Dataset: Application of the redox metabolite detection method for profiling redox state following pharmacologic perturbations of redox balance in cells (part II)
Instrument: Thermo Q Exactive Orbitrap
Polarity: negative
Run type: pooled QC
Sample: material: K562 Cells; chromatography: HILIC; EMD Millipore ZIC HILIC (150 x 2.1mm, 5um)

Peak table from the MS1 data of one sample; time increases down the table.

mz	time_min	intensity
143.108	11.02	6.6e5
383.027	11.02	4.3e5
182.997	11.02	2.3e5
629.251	11.02	1.5e5
226.996	11.02	1.5e5
533.207	11.02	1.5e5
76.970	11.02	1.4e5
565.085	11.02	1.1e5
207.025	11.02	8.0e4
184.002	11.02	7.9e4
335.158	11.02	7.2e4
116.072	11.02	7.2e4
348.026	11.02	5.8e4
425.040	11.05	2.4e5
536.960	11.05	2.3e5
407.028	11.05	2.3e5
304.982	11.05	2.1e5
565.096	11.05	1.7e5
391.033	11.05	1.2e5
439.986	11.05	9.8e4
256.237	11.05	7.8e4
98.967	11.05	7.4e4
323.029	11.05	7.4e4
424.042	11.05	6.8e4
185.082	11.05	5.7e4
272.000	11.07	2.3e5
546.503	11.07	1.0e5
152.986	11.09	4.1e5
415.037	11.09	3.3e5
308.979	11.09	3.2e5
587.032	11.09	2.4e5
282.522	11.09	2.1e5
456.994	11.09	1.4e5
211.002	11.09	7.8e4
735.990	11.09	6.3e4
453.021	11.09	5.9e4
685.011	11.11	3.6e5
289.116	11.13	7.6e5
438.983	11.13	4.9e5
328.938	11.13	1.5e5
782.990	11.13	1.0e5
387.093	11.13	9.1e4
341.109	11.13	7.3e4
111.020	11.13	7.1e4
440.999	11.13	6.6e4
406.033	11.13	6.5e4
326.974	11.16	2.2e5
228.997	11.16	2.2e5
155.000	11.16	1.0e5
157.012	11.16	9.7e4
163.062	11.16	8.8e4
131.035	11.16	7.7e4
104.035	11.16	6.9e4
271.105	11.16	6.0e4
145.062	11.16	5.8e4
121.030	11.20	1.1e6
189.052	11.20	4.2e5
742.072	11.20	2.1e5
135.025	11.20	2.0e5
135.035	11.20	1.9e5
417.022	11.20	1.5e5
527.066	11.20	1.5e5
362.051	11.20	1.3e5
297.883	11.20	1.1e5
309.507	11.20	9.1e4
437.019	11.20	7.0e4
416.041	11.20	6.7e4
536.069	11.22	2.6e5
426.955	11.23	3.1e5
152.989	11.23	2.1e5
178.051	11.23	1.7e5
171.103	11.23	1.4e5
129.039	11.23	1.0e5
177.092	11.23	9.2e4
348.956	11.23	7.5e4
332.063	11.23	7.2e4
124.007	11.23	6.8e4
424.951	11.23	5.9e4
349.055	11.27	2.7e5
346.948	11.27	8.1e4
489.027	11.27	8.0e4
579.075	11.27	6.9e4
429.089	11.27	6.0e4
467.045	11.29	6.1e5
401.061	11.31	1.0e6
519.053	11.31	4.7e5
563.115	11.31	4.1e5
175.036	11.31	3.5e5
132.030	11.31	3.3e5
523.058	11.31	2.9e5
378.982	11.31	2.2e5
476.959	11.31	1.7e5
685.115	11.31	1.4e5
130.033	11.31	1.3e5
199.001	11.31	1.2e5
545.040	11.31	1.2e5
151.040	11.31	1.1e5
416.954	11.31	9.1e4
766.025	11.31	5.9e4
481.001	11.31	5.8e4
459.067	11.33	8.7e4
254.991	11.34	5.8e5
154.975	11.34	3.9e5
362.998	11.34	3.2e5
373.101	11.34	3.2e5
135.971	11.34	2.3e5
372.004	11.34	2.0e5
447.063	11.34	1.1e5
325.066	11.34	6.8e4
304.062	11.34	6.1e4
511.106	11.34	6.0e4
489.077	11.36	5.8e5
340.969	11.36	8.7e4
445.016	11.38	4.1e5
201.136	11.38	1.0e5
399.998	11.38	6.2e4
611.077	11.38	5.7e4
241.012	11.40	6.7e5
400.994	11.40	2.2e5
370.979	11.42	7.7e5
147.030	11.42	5.1e5
402.012	11.42	2.7e5
282.963	11.42	1.7e5
112.988	11.42	1.5e5
368.060	11.42	1.4e5
304.945	11.42	1.3e5
338.989	11.42	1.2e5
361.019	11.42	1.1e5
206.968	11.42	9.8e4
282.953	11.42	9.3e4
557.998	11.42	7.8e4
427.005	11.42	7.2e4
275.089	11.44	2.6e5
91.022	11.45	7.7e5
371.539	11.45	4.1e5
440.133	11.45	3.6e5
219.563	11.45	2.2e5
275.018	11.45	8.3e4
241.060	11.47	1.9e5
744.088	11.49	3.8e5
353.009	11.49	1.5e5
197.977	11.49	1.4e5
402.922	11.49	9.6e4
206.031	11.49	6.2e4
289.068	11.51	7.8e4
643.120	11.56	2.4e5
395.024	11.56	1.6e5
434.865	11.56	1.2e5
135.036	11.56	6.0e4
149.009	11.60	3.1e5
295.885	11.60	1.6e5
112.988	11.60	1.2e5
321.055	11.60	8.8e4
239.140	11.60	6.2e4
91.022	11.63	8.0e5
147.030	11.63	5.8e5
146.046	11.63	2.8e5
367.053	11.63	2.0e5
198.918	11.63	1.5e5
336.888	11.63	1.5e5
190.036	11.63	1.1e5
243.472	11.63	6.6e4
260.892	11.63	6.0e4
156.943	11.63	5.9e4
456.847	11.63	5.9e4
294.984	11.63	5.8e4
152.989	11.67	2.8e5
338.067	11.67	1.4e5
158.944	11.67	1.0e5
168.982	11.71	3.6e5
465.983	11.71	2.5e5
220.900	11.71	1.1e5
143.035	11.71	7.0e4
187.025	11.71	6.5e4
385.063	11.73	6.2e4
199.969	11.74	8.1e5
374.998	11.74	6.0e5
205.036	11.74	1.9e5
201.965	11.74	7.4e4
192.920	11.74	6.1e4
197.999	11.74	5.8e4
121.030	11.78	1.0e6
89.024	11.78	4.5e5
359.003	11.78	3.8e5
562.949	11.78	1.9e5
352.969	11.78	1.7e5
197.977	11.78	1.6e5
112.988	11.78	1.4e5
286.934	11.78	1.1e5
264.952	11.78	1.1e5
148.965	11.78	1.0e5
409.100	11.78	8.8e4
655.112	11.78	7.4e4
384.912	11.78	6.7e4
177.029	11.78	6.5e4
667.067	11.78	6.1e4
122.968	11.78	6.0e4
122.025	11.78	5.8e4
244.953	11.80	1.3e5
94.981	11.82	1.0e6
